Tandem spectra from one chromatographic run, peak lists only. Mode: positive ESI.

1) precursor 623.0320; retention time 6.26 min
  Peak m/z Height [%]
=====================
  331.9421         12
  393.9620         23
  413.9678         14
  415.9665         15
  455.9826         25
  475.9878         22
  477.9853         35
  540.0038        100
  558.0132         34
  623.0317         71

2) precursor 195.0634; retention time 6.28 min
  Peak m/z Height [%]
=====================
   70.0204          6
   83.0192          6
   97.0002          3
   98.0224          3
  109.0030          8
  110.0355         27
  123.0086         25
  138.0344        100
  139.0367          7
  195.0627         31

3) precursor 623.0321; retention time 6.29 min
  Peak m/z Height [%]
=====================
  331.9420         12
  393.9622         26
  413.9682         15
  415.9651         14
  455.9836         21
  475.9892         22
  477.9844         45
  540.0032        100
  558.0135         35
  623.0299         76

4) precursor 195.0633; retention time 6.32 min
  Peak m/z Height [%]
=====================
   83.0187          7
   98.0212          7
  109.0025          9
  110.0351         45
  111.0189          6
  123.0090          7
  138.0348        100
  139.0410          6
  154.0416          5
  195.0632         22

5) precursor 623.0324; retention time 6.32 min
  Peak m/z Height [%]
=====================
  331.9409         17
  393.9611         26
  413.9691         18
  415.9656         15
  455.9811         22
  475.9889         28
  477.9840         44
  540.0030        100
  558.0133         40
  623.0308         96

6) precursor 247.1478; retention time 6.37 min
  Peak m/z Height [%]
=====================
   65.9880          4
   80.9060          5
  107.0251         11
  120.0456          7
  124.0537        100
  148.0561         37
  165.0859         11
  184.8625          4

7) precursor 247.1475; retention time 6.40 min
  Peak m/z Height [%]
=====================
  107.0245         11
  124.0534        100
  125.0545          8
  148.0562         21
  154.0470          4
  165.0846          9
  184.8614          5

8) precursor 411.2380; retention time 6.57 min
  Peak m/z Height [%]
=====================
  104.9546         28
  166.9786          6
  184.8639         15
  186.9688          5
  329.2297        100
  330.2344         16

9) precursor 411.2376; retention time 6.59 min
  Peak m/z Height [%]
=====================
  104.9551         28
  184.8640         20
  329.2309        100
  330.2318         11
  409.1925          5

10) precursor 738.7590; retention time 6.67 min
  Peak m/z Height [%]
=====================
  184.8627         14
  228.9649         10
  467.2976          9
  519.2521          9
  554.3674          8
  583.3856         10
  724.2441          9
  724.4931         10
  724.7467          9
  738.7575        100

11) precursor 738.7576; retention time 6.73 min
  Peak m/z Height [%]
=====================
  184.8642          6
  228.9611          9
  266.8777          7
  371.2329          6
  496.3220          7
  519.2585         10
  612.4077          7
  724.2448         10
  724.5029         13
  738.7571        100

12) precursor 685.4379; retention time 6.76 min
  Peak m/z Height [%]
=====================
  104.9560          2
  184.8618          5
  186.9706          1
  188.9395          1
  242.8235          2
  308.8680          1
  346.7761          2
  519.2558         11
  520.2612          4
  685.4372        100

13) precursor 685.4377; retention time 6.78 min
  Peak m/z Height [%]
=====================
  184.8643          4
  186.9697          1
  228.9621          1
  242.8336          1
  284.7961          2
  346.7748          1
  368.9751          1
  519.2580         11
  520.2623          4
  685.4368        100

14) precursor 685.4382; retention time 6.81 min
  Peak m/z Height [%]
=====================
  104.9553          2
  184.8633          4
  185.8634          1
  228.9634          1
  346.7739          1
  421.1246          1
  519.2544          8
  520.2612          2
  683.4276          1
  685.4379        100

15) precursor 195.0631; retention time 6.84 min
  Peak m/z Height [%]
=====================
   69.0001          3
   83.0195          5
   94.9874          3
   98.0215          3
  109.0038          6
  110.0352         22
  123.0085          9
  138.0342        100
  139.0371          4
  195.0638         29

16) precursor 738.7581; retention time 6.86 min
  Peak m/z Height [%]
=====================
  117.0569          3
  184.8652          7
  446.7093          4
  467.3069          3
  519.2599          4
  723.9999          6
  724.2518          8
  724.4990          7
  724.7495          4
  738.7578        100

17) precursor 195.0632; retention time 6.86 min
  Peak m/z Height [%]
=====================
   70.0219          3
   83.0179          5
  109.0036          6
  110.0352         36
  111.0196          3
  123.0087         18
  138.0347        100
  139.0354          7
  195.0636         31

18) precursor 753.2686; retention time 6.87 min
  Peak m/z Height [%]
=====================
  519.2599          8
  685.4328          8
  738.5059         13
  738.7578         22
  739.0071         18
  749.5087          8
  749.7650         23
  750.0125         13
  750.2646         17
  753.2688        100

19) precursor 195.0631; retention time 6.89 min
  Peak m/z Height [%]
=====================
   69.0009          3
   83.0185         12
   98.0227          3
  110.0346         23
  123.0082         10
  138.0351        100
  139.0353          3
  195.0633         21

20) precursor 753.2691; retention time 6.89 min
  Peak m/z Height [%]
=====================
  184.8638         12
  685.4326         17
  738.7582         38
  739.0066         35
  739.2627         11
  749.7653         17
  750.0134         40
  750.2707         16
  750.5206         11
  753.2663        100

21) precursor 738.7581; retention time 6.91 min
  Peak m/z Height [%]
=====================
  184.8615          5
  273.1691          4
  346.7754          4
  438.2813          4
  474.3087          4
  723.9864          5
  724.2485          8
  724.4966          8
  724.7516          6
  738.7571        100

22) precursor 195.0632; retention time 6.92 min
  Peak m/z Height [%]
=====================
   68.9983          3
   83.0192          3
  109.0019          6
  110.0352         27
  123.0088         15
  138.0344        100
  195.0627         29

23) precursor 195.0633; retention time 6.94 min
  Peak m/z Height [%]
=====================
   82.0110          4
   83.0165          6
  109.0021          7
  110.0352         27
  123.0086         10
  138.0342        100
  139.0382          4
  195.0619         28

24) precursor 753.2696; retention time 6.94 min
  Peak m/z Height [%]
=====================
  685.4361         10
  738.5047         21
  738.7538         24
  739.0086         28
  739.2609         11
  749.7642         21
  750.0144         16
  750.2693         14
  750.5100         10
  753.2689        100

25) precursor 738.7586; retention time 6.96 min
  Peak m/z Height [%]
=====================
  380.2382          4
  467.3013          4
  519.2615          4
  723.9961          3
  724.2448          7
  724.4965          9
  724.7489          6
  735.4978          3
  736.0888          4
  738.7578        100

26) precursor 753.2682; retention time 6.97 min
  Peak m/z Height [%]
=====================
  685.4393         16
  738.5068         13
  738.7593         22
  739.0101         25
  739.2585         12
  739.5106         13
  749.7610         21
  750.0240         26
  750.2658         17
  753.2667        100

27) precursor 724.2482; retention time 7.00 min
  Peak m/z Height [%]
=====================
  184.8636          3
  228.9619          4
  409.2574          3
  587.5545          3
  685.4368        100
  686.4418         39
  687.4448          9
  703.4480          3
  721.3904          3
  724.2475         24

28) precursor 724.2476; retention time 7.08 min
  Peak m/z Height [%]
=====================
  104.9545          2
  184.8610          3
  467.3018          2
  587.5483          3
  685.4373        100
  686.4419         34
  687.4433          9
  724.2467         22

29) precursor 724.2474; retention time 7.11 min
  Peak m/z Height [%]
=====================
  158.1232          2
  184.8646          4
  228.9641          4
  587.5480          4
  685.4365        100
  686.4400         37
  687.4398          7
  724.2471         23

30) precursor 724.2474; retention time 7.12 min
  Peak m/z Height [%]
=====================
  184.8645          4
  228.9642          4
  587.5424          5
  685.4375        100
  686.4405         39
  687.4462          7
  703.4479          2
  724.2494         21

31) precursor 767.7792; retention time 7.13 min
  Peak m/z Height [%]
=====================
  685.4363        100
  724.0005         48
  724.2509         55
  753.0193         49
  753.2690         74
  753.5170         67
  764.2755         72
  764.5226        100
  764.7783         53
  767.7824         91

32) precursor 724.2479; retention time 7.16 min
  Peak m/z Height [%]
=====================
  184.8608          3
  587.5533          6
  588.5572          2
  685.4373        100
  686.4416         36
  687.4422          7
  724.2489         23

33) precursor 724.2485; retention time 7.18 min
  Peak m/z Height [%]
=====================
  228.9616          4
  587.5488          5
  685.4376        100
  686.4399         40
  687.4447          4
  724.2456         24

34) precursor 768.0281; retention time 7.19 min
  Peak m/z Height [%]
=====================
  685.4359        100
  686.4385         47
  724.2473         50
  724.4971         52
  753.0226         55
  753.2679         56
  753.5225         63
  764.5266         70
  764.7785         60
  768.0324         86

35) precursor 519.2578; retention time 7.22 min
  Peak m/z Height [%]
=====================
  104.9549          4
  123.0802          1
  176.0383          2
  184.8633         11
  186.9710          2
  228.9612          1
  284.7957          2
  517.3891          1
  517.4696          2
  519.2579        100

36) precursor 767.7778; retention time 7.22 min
  Peak m/z Height [%]
=====================
  685.4386         93
  723.9957         45
  724.5003         49
  753.0186         50
  753.2675         72
  753.5190         60
  764.2741         75
  764.5247        100
  764.7754         67
  767.7802         97

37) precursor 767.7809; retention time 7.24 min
  Peak m/z Height [%]
=====================
  685.4363         75
  686.4385         44
  724.2509         38
  753.0114         47
  753.2657         53
  753.5194         38
  764.2760         75
  764.5238         85
  764.7769         52
  767.7785        100

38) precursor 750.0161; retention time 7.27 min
  Peak m/z Height [%]
=====================
  435.2801         22
  519.2566         22
  554.3713         26
  587.5433         28
  685.4367         46
  686.4452         21
  738.5061         29
  738.7609         64
  739.0070         47
  750.0190        100

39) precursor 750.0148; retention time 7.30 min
  Peak m/z Height [%]
=====================
  438.2804         19
  496.3218         23
  519.2535         25
  587.5436         26
  685.4391         60
  686.4457         28
  738.5001         32
  738.7548         38
  739.0131         34
  750.0162        100

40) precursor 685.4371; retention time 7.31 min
  Peak m/z Height [%]
=====================
  104.9571          1
  184.8630          2
  185.8627          1
  186.9674          1
  196.9673          1
  266.8730          1
  268.9821          1
  519.2573          5
  520.2637          1
  685.4373        100

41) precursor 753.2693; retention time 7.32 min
  Peak m/z Height [%]
=====================
  685.4361          9
  738.5079         16
  738.7604         29
  739.0103         21
  739.2595         12
  749.7653         17
  750.0169         23
  750.2698         14
  750.5098          7
  753.2687        100

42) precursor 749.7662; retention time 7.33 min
  Peak m/z Height [%]
=====================
   88.0711         14
  186.9707         14
  435.2809         24
  519.2550         19
  685.4367         52
  686.4393         20
  738.5101         18
  738.7548         19
  739.0043         15
  749.7654        100

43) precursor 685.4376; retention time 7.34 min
  Peak m/z Height [%]
=====================
  104.9549          1
  184.8630          2
  186.9697          1
  228.9613          1
  254.9653          1
  346.7766          1
  519.2562          5
  520.2593          2
  521.2625          1
  685.4371        100

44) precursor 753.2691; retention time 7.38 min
  Peak m/z Height [%]
=====================
  685.4356         10
  738.5079         16
  738.7583         24
  739.0054         23
  739.2606         13
  749.7625         19
  750.0180         19
  750.2645         14
  750.5150          9
  753.2670        100

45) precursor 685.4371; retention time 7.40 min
  Peak m/z Height [%]
=====================
  104.9547          1
  184.8602          1
  186.9689          2
  268.9808          1
  519.2576          6
  520.2568          1
  683.4384          1
  685.4367        100

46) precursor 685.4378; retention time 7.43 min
  Peak m/z Height [%]
=====================
  104.9542          1
  184.8634          1
  186.9706          2
  254.9642          1
  268.9816          1
  519.2557          5
  520.2608          3
  685.4368        100

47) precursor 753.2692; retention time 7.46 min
  Peak m/z Height [%]
=====================
  685.4359         11
  738.5083         15
  738.7589         29
  739.0075         24
  739.2629          9
  749.7645         18
  750.0155         19
  750.2674         17
  750.5137          8
  753.2686        100

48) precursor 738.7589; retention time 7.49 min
  Peak m/z Height [%]
=====================
  380.2353          2
  496.8265          2
  519.2547          3
  583.3953          2
  587.5493          3
  723.9954          4
  724.2434          3
  724.4982          4
  724.7501          5
  738.7586        100

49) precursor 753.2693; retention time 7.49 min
  Peak m/z Height [%]
=====================
  685.4385         10
  738.5084         14
  738.7587         26
  739.0108         22
  739.2574         14
  749.5126          7
  749.7648         17
  750.0159         21
  750.2679         14
  753.2684        100

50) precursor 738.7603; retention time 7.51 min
  Peak m/z Height [%]
=====================
  268.9820          2
  380.2350          2
  496.3276          3
  587.5452          3
  724.0021          3
  724.2490          4
  724.5068          4
  724.7502          3
  736.2928          2
  738.7593        100

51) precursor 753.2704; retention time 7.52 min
  Peak m/z Height [%]
=====================
  685.4399          9
  738.5051         15
  738.7592         23
  739.0098         19
  739.2601          9
  749.5165          5
  749.7661         18
  750.0130         19
  750.2645         13
  753.2689        100

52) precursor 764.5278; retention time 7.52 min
  Peak m/z Height [%]
=====================
  685.4383         97
  686.4416         36
  723.9981         28
  724.2488         37
  724.5105         22
  724.7492         25
  753.2690         41
  761.0190         36
  761.2735         23
  764.5267        100

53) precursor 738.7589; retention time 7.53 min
  Peak m/z Height [%]
=====================
  377.2333          2
  409.2615          3
  467.8015          2
  473.9738          2
  519.2596          2
  723.9992          2
  724.2482          6
  724.4907          3
  724.7510          2
  738.7585        100

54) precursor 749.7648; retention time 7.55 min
  Peak m/z Height [%]
=====================
   88.0717         12
  438.2859         17
  519.2596         21
  641.4315         12
  685.4364         37
  686.4396         15
  738.5046         21
  738.7617         20
  747.9073         15
  749.7665        100

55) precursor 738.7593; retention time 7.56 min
  Peak m/z Height [%]
=====================
  438.2802          2
  474.3112          2
  496.3218          2
  587.5469          4
  723.9979          3
  724.2515          6
  724.5002          5
  724.7510          2
  736.0875          3
  738.7575        100

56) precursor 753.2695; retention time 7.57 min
  Peak m/z Height [%]
=====================
  685.4393          8
  738.5073         14
  738.7596         18
  739.0135         22
  739.2595         11
  749.5169          6
  749.7656         21
  750.0178         21
  750.2635         12
  753.2697        100

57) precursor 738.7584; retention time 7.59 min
  Peak m/z Height [%]
=====================
  186.9721          2
  473.9731          2
  496.3257          2
  641.4357          3
  723.9961          2
  724.2452          4
  724.4972          4
  724.7487          2
  736.0952          3
  738.7568        100

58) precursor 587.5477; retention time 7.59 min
  Peak m/z Height [%]
=====================
  104.9541          3
  172.9516          2
  184.8642          3
  186.9714          3
  209.0526          1
  254.9606          1
  519.2564         11
  520.2603          3
  521.2619          1
  587.5472        100

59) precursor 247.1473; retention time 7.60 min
  Peak m/z Height [%]
=====================
  107.0233         13
  124.0531        100
  125.0549          7
  148.0573         24
  165.0838          5
  166.9807          4
  184.8632         10
  189.0857          3
  206.1121          3

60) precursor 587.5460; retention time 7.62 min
  Peak m/z Height [%]
=====================
  104.9549          4
  175.0048          2
  176.0400          1
  184.8632          3
  186.9691          4
  254.9652          1
  284.7975          2
  519.2567         12
  520.2590          3
  587.5460        100

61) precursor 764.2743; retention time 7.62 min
  Peak m/z Height [%]
=====================
  685.4366        100
  686.4409         49
  723.9996         22
  724.2418         24
  724.4904         18
  724.7463         19
  753.0151         17
  760.7704         17
  761.0140         31
  764.2733         88

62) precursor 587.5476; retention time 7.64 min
  Peak m/z Height [%]
=====================
  104.9543          3
  172.9510          4
  176.0403          2
  184.8638          4
  186.9708          5
  254.9635          1
  519.2587         11
  520.2606          4
  585.5284          1
  587.5463        100

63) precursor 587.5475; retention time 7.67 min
  Peak m/z Height [%]
=====================
  104.9554          6
  172.9535          3
  184.8643          3
  186.9695          3
  196.9684          1
  266.8734          2
  519.2590         14
  520.2611          6
  585.5362          2
  587.5470        100

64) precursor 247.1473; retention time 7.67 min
  Peak m/z Height [%]
=====================
   80.9036          3
  107.0240         12
  124.0528        100
  125.0561          5
  148.0560         30
  149.0588          5
  165.0851          4
  166.9800          4
  184.8636          7

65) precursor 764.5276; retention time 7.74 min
  Peak m/z Height [%]
=====================
  497.2752         17
  685.4361        100
  686.4402         30
  723.9956         16
  724.2461         22
  724.4982         22
  753.0154         16
  753.2740         17
  761.0259         16
  764.5285         85

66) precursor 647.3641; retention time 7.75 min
  Peak m/z Height [%]
=====================
  104.9542          4
  184.8652          4
  186.9694          3
  228.9608          1
  254.9670          1
  266.8671          2
  268.9813          2
  608.4251          4
  609.4266          1
  647.3642        100

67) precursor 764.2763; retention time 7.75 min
  Peak m/z Height [%]
=====================
  102.0889         23
  519.2579         16
  685.4370        100
  686.4382         36
  724.2416         25
  753.0153         22
  760.7686         21
  761.0231         25
  761.4286         20
  764.2780         86

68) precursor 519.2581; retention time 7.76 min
  Peak m/z Height [%]
=====================
  104.9556         10
  123.0853          2
  172.9543          2
  175.0094          2
  176.0374          2
  184.8636          3
  186.9706          5
  444.3758          2
  517.3742          2
  519.2582        100

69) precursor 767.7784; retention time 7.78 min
  Peak m/z Height [%]
=====================
  685.4372         68
  686.4418         30
  753.0170         48
  753.2680         63
  753.5180         61
  753.7715         36
  764.2781         62
  764.5251         69
  764.7784         51
  767.7803        100

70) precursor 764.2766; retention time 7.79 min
  Peak m/z Height [%]
=====================
  102.0895         20
  519.2569         14
  685.4396         76
  686.4421         39
  724.0037         16
  724.2490         19
  753.2589         18
  760.7737         16
  761.4257         17
  764.2774        100

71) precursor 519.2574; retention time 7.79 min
  Peak m/z Height [%]
=====================
  104.9548         12
  172.9557          3
  175.0079          2
  184.8643          7
  186.9708          5
  286.9723          2
  444.3701          2
  517.3622          4
  517.4692          2
  519.2571        100

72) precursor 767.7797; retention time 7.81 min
  Peak m/z Height [%]
=====================
  685.4371         69
  686.4400         31
  753.0188         41
  753.2715         64
  753.5214         72
  753.7693         39
  764.2770         63
  764.5269         73
  764.7755         47
  767.7797        100

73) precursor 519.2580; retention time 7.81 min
  Peak m/z Height [%]
=====================
  104.9557         11
  172.9548          4
  176.0403          2
  184.8613          3
  186.9711          7
  187.9725          2
  437.1930          1
  444.3749          3
  517.3704          5
  519.2571        100

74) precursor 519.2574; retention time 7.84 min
  Peak m/z Height [%]
=====================
  104.9545         11
  172.9505          2
  176.0385          2
  184.8632          4
  186.9697          5
  196.9671          2
  268.9850          2
  438.1918          2
  517.3558          2
  519.2573        100

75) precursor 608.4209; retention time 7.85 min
  Peak m/z Height [%]
=====================
   64.9341          2
  104.9547          5
  134.9711          1
  172.9539          3
  186.9686          6
  228.9643          2
  254.9667          3
  268.9805          2
  605.4556          1
  608.4195        100

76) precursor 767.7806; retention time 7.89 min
  Peak m/z Height [%]
=====================
  685.4357         65
  686.4387         25
  753.0181         36
  753.2726         56
  753.5199         41
  753.7735         30
  764.2749         58
  764.5284         73
  764.7791         42
  767.7808        100

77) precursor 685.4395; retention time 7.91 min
  Peak m/z Height [%]
=====================
  104.9552          1
  176.0384          1
  186.9705          1
  268.9819          1
  519.2589          2
  520.2635          1
  608.4187          1
  685.4392        100

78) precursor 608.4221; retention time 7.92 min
  Peak m/z Height [%]
=====================
  104.9546          9
  132.9542          3
  166.9819          3
  176.0389          3
  176.9857          6
  184.8622          5
  186.9725         16
  214.9451          4
  605.5169          3
  608.4209        100

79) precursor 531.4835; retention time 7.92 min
  Peak m/z Height [%]
=====================
  104.9561         16
  123.0847          3
  166.9803          4
  184.8659          8
  186.9697          7
  196.9700          4
  392.3478          4
  458.3987          5
  529.2821          4
  531.4844        100

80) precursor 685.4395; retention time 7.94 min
  Peak m/z Height [%]
=====================
  172.9527          1
  186.9712          1
  519.2584          3
  520.2639          1
  647.3683          1
  685.4385        100

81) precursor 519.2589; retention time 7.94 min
  Peak m/z Height [%]
=====================
  104.9555         12
  123.0820          3
  172.9544          2
  176.0380          2
  184.8661          3
  186.9694          6
  437.1844          2
  445.3815          2
  517.3705          2
  519.2588        100

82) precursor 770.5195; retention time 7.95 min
  Peak m/z Height [%]
=====================
  685.4376         52
  686.4429         30
  753.0209         55
  753.2713         69
  753.5223         58
  753.7744         29
  767.5284         61
  767.7808        100
  768.0330         95
  768.2847         61

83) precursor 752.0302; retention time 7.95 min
  Peak m/z Height [%]
=====================
  685.4386         48
  738.5110         32
  738.7597         51
  739.0115         36
  739.2610         30
  749.5181         55
  749.7664        100
  750.0189         67
  750.2660         52
  750.5191         25

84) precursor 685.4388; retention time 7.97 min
  Peak m/z Height [%]
=====================
  104.9562          1
  186.9700          1
  268.9798          1
  519.2606          2
  520.2612          2
  685.4380        100

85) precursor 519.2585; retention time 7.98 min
  Peak m/z Height [%]
=====================
  104.9555         10
  172.9542          3
  176.0386          2
  184.8644          4
  186.9708          6
  196.9679          2
  209.9254          2
  437.1857          2
  517.3644          3
  519.2581        100

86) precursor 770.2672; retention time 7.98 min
  Peak m/z Height [%]
=====================
  685.4377         57
  753.0198         45
  753.2697         65
  753.5235         55
  753.7710         39
  767.5306         65
  767.7816        100
  768.0334         96
  768.2838         64
  768.5303         41

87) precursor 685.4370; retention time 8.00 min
  Peak m/z Height [%]
=====================
  104.9536          1
  176.0392          1
  186.9684          1
  268.9821          1
  519.2584          2
  520.2654          1
  685.4365        100

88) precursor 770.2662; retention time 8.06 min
  Peak m/z Height [%]
=====================
  685.4354         39
  753.0206         46
  753.2690         57
  753.5178         60
  753.7700         35
  767.5299         60
  767.7787        100
  768.0298         81
  768.2815         55
  768.5323         34

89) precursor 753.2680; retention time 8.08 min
  Peak m/z Height [%]
=====================
  685.4373          7
  686.4421          5
  738.5063         13
  738.7574         21
  739.0082         12
  739.2565         10
  749.7650         11
  750.0146         14
  750.2659          9
  753.2670        100

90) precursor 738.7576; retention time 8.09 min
  Peak m/z Height [%]
=====================
  186.9686          2
  409.2574          2
  409.7614          2
  438.2806          3
  525.3440          2
  554.3686          2
  583.3893          2
  612.4138          2
  724.2480          2
  738.7565        100

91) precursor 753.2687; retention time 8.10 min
  Peak m/z Height [%]
=====================
  685.4349          8
  686.4424          5
  738.5085         11
  738.7580         16
  739.0107         14
  739.2580          8
  749.7668         10
  750.0123         14
  750.2653          7
  753.2686        100

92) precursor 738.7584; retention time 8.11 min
  Peak m/z Height [%]
=====================
  186.9681          3
  254.9651          2
  268.9835          2
  438.2814          2
  496.3244          2
  583.3932          2
  724.2482          3
  724.4847          1
  735.8931          2
  738.7573        100

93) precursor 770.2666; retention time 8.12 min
  Peak m/z Height [%]
=====================
  685.4373         43
  753.0170         30
  753.2670         67
  753.5174         58
  753.7704         36
  767.5278         60
  767.7810        100
  768.0301         94
  768.2808         55
  768.5294         36

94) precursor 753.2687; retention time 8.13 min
  Peak m/z Height [%]
=====================
  685.4380          7
  738.5042          9
  738.7582         14
  739.0060         11
  739.2584          8
  749.7640         11
  750.0148         11
  750.2657          7
  750.5159          5
  753.2696        100

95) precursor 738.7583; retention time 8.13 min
  Peak m/z Height [%]
=====================
  117.0564          2
  409.2597          2
  438.2782          2
  525.3466          3
  554.3645          3
  583.3886          2
  641.4308          2
  724.7521          2
  736.2933          2
  738.7575        100

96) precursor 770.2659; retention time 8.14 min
  Peak m/z Height [%]
=====================
  685.4368         48
  753.0193         43
  753.2682         55
  753.5187         64
  753.7703         31
  767.5272         57
  767.7787        100
  768.0275         92
  768.2806         57
  768.5288         33

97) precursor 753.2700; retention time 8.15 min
  Peak m/z Height [%]
=====================
  685.4383          8
  686.4452          5
  738.5076         11
  738.7594         22
  739.0097         15
  739.2614          8
  749.7687         11
  750.0165         13
  750.2668          8
  753.2702        100

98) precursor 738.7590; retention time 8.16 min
  Peak m/z Height [%]
=====================
  409.2590          2
  467.3050          2
  474.3110          2
  496.3213          2
  519.2543          2
  554.3655          2
  554.8715          1
  583.3934          2
  612.4103          2
  738.7582        100

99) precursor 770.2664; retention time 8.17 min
  Peak m/z Height [%]
=====================
  685.4381         54
  686.4410         27
  753.0181         36
  753.2726         52
  753.5190         54
  753.7741         29
  767.5297         59
  767.7802        100
  768.0309         82
  768.2817         62

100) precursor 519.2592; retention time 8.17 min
  Peak m/z Height [%]
=====================
  104.9553         12
  123.0837          3
  172.9512          4
  176.0387          2
  268.9812          2
  353.1515          2
  371.1567          2
  517.3648          3
  517.4764          2
  519.2591        100

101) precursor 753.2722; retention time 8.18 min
  Peak m/z Height [%]
=====================
  685.4426         13
  686.4445          6
  738.5101         12
  738.7609         19
  739.0117         15
  739.2639          8
  749.7703          9
  750.0212         11
  750.2678          6
  753.2728        100

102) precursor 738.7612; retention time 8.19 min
  Peak m/z Height [%]
=====================
  186.9732          2
  254.9640          3
  409.2618          2
  447.2900          2
  467.3060          2
  473.9794          2
  496.3261          2
  525.3492          2
  583.3977          2
  738.7610        100

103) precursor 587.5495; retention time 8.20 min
  Peak m/z Height [%]
=====================
  104.9551          9
  172.9553          5
  176.0398          4
  186.9708          8
  268.9817          4
  519.2573         21
  520.2611         10
  521.2681          4
  585.4539         14
  587.5498        100

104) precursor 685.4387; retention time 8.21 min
  Peak m/z Height [%]
=====================
  685.4381        100

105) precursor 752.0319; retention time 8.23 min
  Peak m/z Height [%]
=====================
  685.4394        100
  686.4432         48
  738.5065         14
  738.7595         16
  739.0102         17
  739.2606         12
  749.5172         19
  749.7678         34
  750.0176         30
  750.2672         21

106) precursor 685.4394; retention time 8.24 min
  Peak m/z Height [%]
=====================
  685.4389        100

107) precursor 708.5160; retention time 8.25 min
  Peak m/z Height [%]
=====================
  439.1993         18
  495.2633         75
  496.2656         43
  497.2719         10
  551.3282        100
  552.3301         51
  607.3904         84
  608.3962         39
  663.4556         45
  664.4603         20

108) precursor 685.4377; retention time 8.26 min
  Peak m/z Height [%]
=====================
  685.4371        100

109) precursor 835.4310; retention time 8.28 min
  Peak m/z Height [%]
=====================
  173.0502          2
  685.4364        100
  686.4402         48
  687.4443         11
  753.2677          3
  833.8223          3

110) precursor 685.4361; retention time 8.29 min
  Peak m/z Height [%]
=====================
  685.4357        100

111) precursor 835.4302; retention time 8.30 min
  Peak m/z Height [%]
=====================
  173.0525          3
  685.4361        100
  686.4386         54
  687.4418         12
  688.4540          2
  753.2694          3
  833.8173          2

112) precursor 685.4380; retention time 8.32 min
  Peak m/z Height [%]
=====================
  685.4380        100

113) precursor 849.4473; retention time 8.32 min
  Peak m/z Height [%]
=====================
  104.9549          4
  186.9695          4
  685.4377        100
  686.4409         49
  687.4470         11

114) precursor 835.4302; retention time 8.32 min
  Peak m/z Height [%]
=====================
  685.4374        100
  686.4412         50
  687.4446         10
  753.2718          2
  833.8210          2

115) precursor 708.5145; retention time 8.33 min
  Peak m/z Height [%]
=====================
  439.1945         19
  495.2631        100
  496.2665         23
  551.3267         94
  552.3292         41
  553.3327          7
  607.3906         74
  608.3934         43
  663.4554         54
  664.4601         29

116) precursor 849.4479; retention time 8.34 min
  Peak m/z Height [%]
=====================
  104.9547          4
  186.9697          3
  685.4382        100
  686.4421         47
  687.4443         11
  688.4466          2

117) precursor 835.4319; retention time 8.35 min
  Peak m/z Height [%]
=====================
  173.0516          2
  176.0396          3
  685.4377        100
  686.4408         54
  687.4423         11
  688.4456          3
  703.4506          2

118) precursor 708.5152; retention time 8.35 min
  Peak m/z Height [%]
=====================
  439.1944         15
  495.2618         84
  496.2663         28
  551.3266        100
  552.3315         32
  553.3312          7
  607.3904         84
  608.3907         31
  663.4572         56
  664.4595         27

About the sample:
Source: Paenibacillus
Acquired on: impact HD
Study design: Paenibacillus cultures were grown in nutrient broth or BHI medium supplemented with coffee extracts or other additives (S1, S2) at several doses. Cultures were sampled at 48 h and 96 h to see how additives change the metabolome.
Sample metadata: time: 96 h; medium: BHI; material: bacterial culture extract; treatment: coffee extract
Dataset: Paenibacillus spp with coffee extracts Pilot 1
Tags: Paenibacillus, Coffee
